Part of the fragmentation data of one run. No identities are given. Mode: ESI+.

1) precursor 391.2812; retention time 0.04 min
113.0975	39
148.9348	94
166.9854	17
261.0407	20
279.1490	100

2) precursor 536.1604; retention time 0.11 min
149.0440	69
167.0544	15
221.0827	12
223.0622	10
225.0416	7
239.0933	5
281.0496	78
299.0601	100
326.9636	10
341.0160	8
344.9743	36
359.0263	13
415.0340	19

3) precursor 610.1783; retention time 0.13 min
149.0440	16
221.0830	29
239.0933	12
266.9969	5
281.0498	14
285.0080	32
299.0603	18
355.0679	100
400.9823	11
415.0341	11
418.9926	6
425.3241	6

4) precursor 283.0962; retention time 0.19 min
95.0849	1
109.1004	1
173.0109	2
184.8876	2
191.0226	28
201.0182	6
224.8811	2
242.1145	2
254.1021	9
283.0961	100

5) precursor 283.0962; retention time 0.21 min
169.0985	4
171.1527	5
185.1095	5
223.1811	9
237.2155	6
247.2472	16
254.0308	31
255.0446	4
256.1179	7
265.1677	100
266.1033	9

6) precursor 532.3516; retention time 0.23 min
293.0345	9
341.1494	10
409.7534	6
431.1302	9
435.3294	6
447.0199	20
469.4384	18
474.8804	10
487.1637	100
488.1421	7
488.8579	6
491.1551	6
514.1038	25
515.3986	18

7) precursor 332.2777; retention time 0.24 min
98.9839	5
128.9527	100
144.9262	9
234.9159	9
248.1991	10
266.8945	6
274.9083	25
290.2459	36

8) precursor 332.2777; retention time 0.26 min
169.1138	10
185.1923	11
233.2413	9
250.2411	16
254.0246	14
255.2113	20
269.2052	35
275.0435	25
287.1983	100
289.1508	15
290.3422	49
297.2357	14
314.2790	25
315.2080	56

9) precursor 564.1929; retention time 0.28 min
191.2156	23
243.1617	32
280.1015	25
283.1588	26
308.0086	42
441.0061	22
459.2305	26
477.1738	28
479.0276	26
501.3576	39
519.6229	65
533.4100	24
546.5341	92
547.4374	100

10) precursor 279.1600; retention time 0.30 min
148.9568	15
167.0384	5
205.0100	100
223.0987	4
236.2360	5
243.1398	5
261.1782	18
262.2464	6

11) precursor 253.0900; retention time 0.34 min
111.0905	5
127.1500	5
177.0485	6
193.1070	6
195.0117	39
197.1767	8
207.1449	10
209.1649	5
210.0575	8
211.1945	5
211.9872	14
225.1422	7
235.2229	100
236.2961	8

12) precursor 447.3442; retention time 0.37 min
85.1151	10
99.1062	6
141.0781	59
289.0427	54
307.2179	17
384.1525	5
384.9124	4
429.3089	8
431.0658	100

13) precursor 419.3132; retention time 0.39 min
85.1017	11
127.0808	48
148.9949	14
265.2345	4
275.0968	100
293.0954	32
356.1384	7
359.0365	4
374.2240	7
375.0024	5
376.3133	5
401.2687	17
402.1406	8

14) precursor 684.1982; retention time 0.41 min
149.0440	49
167.0546	11
221.0830	41
223.0617	7
225.0415	44
239.0934	22
281.0497	17
285.0079	37
299.0595	16
324.9863	11
341.0160	63
355.0679	27
359.0266	100
400.9834	19

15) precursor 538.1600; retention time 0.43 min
149.0438	97
151.0405	28
167.0543	27
281.0493	74
282.0495	30
283.0467	85
299.0600	90
300.0599	36
301.0569	100
344.9741	14
346.9726	30
361.0239	19
416.0320	16
417.0319	88

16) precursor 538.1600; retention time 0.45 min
281.1638	8
282.1599	4
283.1112	11
505.0917	38
520.4636	8
521.1881	100

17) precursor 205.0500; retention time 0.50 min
121.1430	5
135.1081	7
145.0502	10
149.1304	12
161.1213	7
163.0450	9
163.9448	100
182.1809	4
187.1260	23
188.0371	9

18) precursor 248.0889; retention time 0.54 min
154.0764	8
156.0217	4
189.0081	12
204.0437	14
204.9521	100
205.8430	6
212.7540	10
230.1417	22
231.1694	22

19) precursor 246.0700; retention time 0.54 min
158.0211	7
186.0523	13
201.0154	8
203.0311	100
246.0732	63

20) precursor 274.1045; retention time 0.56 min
98.9748	18
159.0050	4
186.0521	4
190.0836	6
201.0153	32
203.0311	100
214.0639	6
214.0832	9
229.0461	4
230.1015	13
231.0623	9
231.1094	6
274.1041	13

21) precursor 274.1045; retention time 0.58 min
202.9823	100
213.9531	5
231.0902	36
257.1022	15

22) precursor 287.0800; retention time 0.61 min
176.9849	100
187.0056	4
205.0554	18
227.0537	25
230.2037	6
245.0408	7
259.1366	5
269.2648	19
270.2134	16

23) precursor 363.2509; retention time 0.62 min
98.0418	5
144.0621	100
149.0223	50
200.2274	5
205.0468	22
257.3235	5
263.7693	5
283.0026	5

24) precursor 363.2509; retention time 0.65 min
99.0727	28
148.9587	16
204.9549	11
247.0384	100
265.1766	14
302.9762	6
345.0876	45
346.0751	11

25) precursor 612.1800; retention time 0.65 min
149.0439	24
221.0828	34
223.0796	19
239.0934	15
281.0488	15
285.0081	29
287.0052	24
299.0597	17
301.0570	16
355.0674	77
356.0681	37
357.0653	100
402.9805	16
417.0329	13

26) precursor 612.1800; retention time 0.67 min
221.0033	4
281.0457	4
355.0399	65
356.0862	37
357.0454	100
373.1171	5
427.4167	5
579.2371	11
594.1026	5
595.1151	5

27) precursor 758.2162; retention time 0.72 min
149.0439	81
167.0550	18
221.0827	49
225.0409	34
239.0935	16
281.0496	70
285.0080	30
299.0596	100
341.0154	38
344.9749	36
355.0681	21
359.0268	60
415.0361	19
724.4827	7

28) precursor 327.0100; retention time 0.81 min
98.9837	100
174.9911	22

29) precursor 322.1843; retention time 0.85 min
277.1383	100
278.2255	5
286.1929	4
304.0988	11
305.1252	13

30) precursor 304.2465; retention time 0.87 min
201.1016	13
223.1050	30
233.2205	9
241.1846	22
244.0039	12
256.0692	12
259.2000	21
261.1795	16
262.2098	14
262.9263	34
265.8478	13
268.0828	19
286.1660	43
287.0818	100

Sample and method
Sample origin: Mus musculus
Mass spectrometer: LTQ Orbitrap Velos
Preparation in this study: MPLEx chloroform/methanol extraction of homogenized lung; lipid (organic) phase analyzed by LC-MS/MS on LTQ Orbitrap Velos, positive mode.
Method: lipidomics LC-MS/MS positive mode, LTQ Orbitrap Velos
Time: 7 days
Material: lung
Project: Mouse lung lipidome response to a wild type infectious clone of H7N9 Influenza virus and mutants
Accession: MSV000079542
